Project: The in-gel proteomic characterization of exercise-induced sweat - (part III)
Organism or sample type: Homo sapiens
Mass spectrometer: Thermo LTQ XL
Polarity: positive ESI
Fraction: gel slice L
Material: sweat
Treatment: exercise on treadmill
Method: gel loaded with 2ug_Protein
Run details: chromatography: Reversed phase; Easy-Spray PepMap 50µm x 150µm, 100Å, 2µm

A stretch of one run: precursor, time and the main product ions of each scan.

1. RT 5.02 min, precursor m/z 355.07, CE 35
+++ (over 33%)	266.99
++ (8 to 33%)	284.89
+ (up to 8%)	339.07

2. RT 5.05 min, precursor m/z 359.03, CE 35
+++ (over 33%)	341.02
++ (8 to 33%)	269.05 270.06 271.13
+ (up to 8%)	264.96 267.93 287.10 327.08 342.08 358.96

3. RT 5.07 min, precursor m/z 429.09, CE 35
+++ (over 33%)	340.98
++ (8 to 33%)	358.57
+ (up to 8%)	318.90 410.87

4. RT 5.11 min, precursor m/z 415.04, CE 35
+++ (over 33%)	326.97
++ (8 to 33%)	344.86 396.85
+ (up to 8%)	399.15

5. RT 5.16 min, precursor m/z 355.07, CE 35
+++ (over 33%)	267.02
++ (8 to 33%)	284.88
+ (up to 8%)	339.04

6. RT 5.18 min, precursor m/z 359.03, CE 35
+++ (over 33%)	341.02
++ (8 to 33%)	269.02 270.03 271.02
+ (up to 8%)	268.12 327.06 358.84

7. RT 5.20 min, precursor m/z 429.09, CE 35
+++ (over 33%)	341.09
++ (8 to 33%)	358.78
+ (up to 8%)	319.03 410.92

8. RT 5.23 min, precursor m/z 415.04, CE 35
+++ (over 33%)	326.93
++ (8 to 33%)	344.90 397.04
+ (up to 8%)	399.05

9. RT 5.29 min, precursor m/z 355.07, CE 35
+++ (over 33%)	267.02
++ (8 to 33%)	285.11
+ (up to 8%)	336.95 339.15

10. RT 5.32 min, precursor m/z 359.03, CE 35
+++ (over 33%)	341.03
++ (8 to 33%)	269.07 270.04
+ (up to 8%)	268.11 271.07 288.02 327.06 340.28 358.77

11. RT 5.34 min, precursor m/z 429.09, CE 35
+++ (over 33%)	341.01
++ (8 to 33%)	358.63
+ (up to 8%)	319.05 410.89

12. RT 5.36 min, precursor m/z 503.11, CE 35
+++ (over 33%)	281.17
++ (8 to 33%)	221.15 298.45 341.05 415.08 484.90
+ (up to 8%)	265.16

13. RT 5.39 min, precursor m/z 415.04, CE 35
+++ (over 33%)	326.98
++ (8 to 33%)	344.69 396.92
+ (up to 8%)	399.06

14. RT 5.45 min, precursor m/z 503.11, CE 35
+++ (over 33%)	281.05
++ (8 to 33%)	298.62 341.18 415.14 484.85
+ (up to 8%)	221.15

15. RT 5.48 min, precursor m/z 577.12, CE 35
+++ (over 33%)	221.08 281.15 355.15 415.16 489.08 558.49 559.10
++ (8 to 33%)	249.12 267.10 298.35 401.16 514.20 531.16 532.26 533.82 540.86 545.12 559.92 568.43
+ (up to 8%)	285.16 327.14 416.95 446.35 465.33 502.76 511.78 541.63 577.02

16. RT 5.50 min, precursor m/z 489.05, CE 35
+++ (over 33%)	401.06
++ (8 to 33%)	471.08
+ (up to 8%)	452.89 470.43

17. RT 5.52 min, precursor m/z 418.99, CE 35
+++ (over 33%)	400.98
++ (8 to 33%)	330.10 331.10 403.17
+ (up to 8%)	329.11 401.93

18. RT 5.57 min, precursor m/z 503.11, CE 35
+++ (over 33%)	281.16
++ (8 to 33%)	221.15 298.71 341.04 415.13 485.04

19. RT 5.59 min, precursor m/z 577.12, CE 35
+++ (over 33%)	221.14 281.17 355.15 415.10 489.00 558.44 559.17
++ (8 to 33%)	206.89 267.11 401.18 530.99 540.79 556.63 560.10
+ (up to 8%)	249.15 328.10 360.42 431.13 446.14 447.00 483.54 485.13 511.14 514.01 514.76 516.75 539.00 576.98

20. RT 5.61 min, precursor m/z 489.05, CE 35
+++ (over 33%)	401.11
++ (8 to 33%)	470.94

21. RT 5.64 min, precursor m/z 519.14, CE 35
+++ (over 33%)	281.21 500.87 503.10
++ (8 to 33%)	472.93 482.98 502.44 518.87
+ (up to 8%)	265.11 341.23 358.94 415.13 460.60 481.00 498.93

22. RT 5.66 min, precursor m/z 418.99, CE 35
+++ (over 33%)	400.98
++ (8 to 33%)	329.12 330.04 331.08 403.10
+ (up to 8%)	328.07 373.08 374.90 402.08 419.08

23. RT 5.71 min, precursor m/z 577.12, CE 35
+++ (over 33%)	221.01 355.15 489.07 530.84 559.04
++ (8 to 33%)	266.98 281.11 327.11 401.16 415.14 516.94 532.76 540.90 557.27 558.21
+ (up to 8%)	205.21 207.13 284.55 321.03 429.16 481.11 501.38 522.99 538.83 541.96 559.81 561.17

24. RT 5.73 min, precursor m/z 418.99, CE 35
+++ (over 33%)	401.03
++ (8 to 33%)	328.98 330.03 400.23 403.05
+ (up to 8%)	327.97 330.97 374.89 402.09 418.92

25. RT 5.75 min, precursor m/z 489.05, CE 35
+++ (over 33%)	401.00
++ (8 to 33%)	470.83
+ (up to 8%)	452.99

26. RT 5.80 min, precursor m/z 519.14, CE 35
+++ (over 33%)	281.19 501.04 502.53
++ (8 to 33%)	298.48 473.08 474.70 483.06 499.44 500.43 503.19
+ (up to 8%)	415.09 459.44 472.46 480.78 490.89 519.09

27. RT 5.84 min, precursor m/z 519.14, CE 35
+++ (over 33%)	281.16 500.89 502.96
++ (8 to 33%)	298.19 473.11 482.90 499.03 501.98 518.96
+ (up to 8%)	299.06 379.08 472.45 474.66 481.07 490.83

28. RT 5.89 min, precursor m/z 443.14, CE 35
+++ (over 33%)	429.10
++ (8 to 33%)	341.15 426.93

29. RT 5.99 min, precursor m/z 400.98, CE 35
+++ (over 33%)	382.97 384.99
++ (8 to 33%)	382.22 386.08
+ (up to 8%)	354.77

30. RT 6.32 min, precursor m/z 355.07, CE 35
+++ (over 33%)	267.00
++ (8 to 33%)	284.95
+ (up to 8%)	339.17
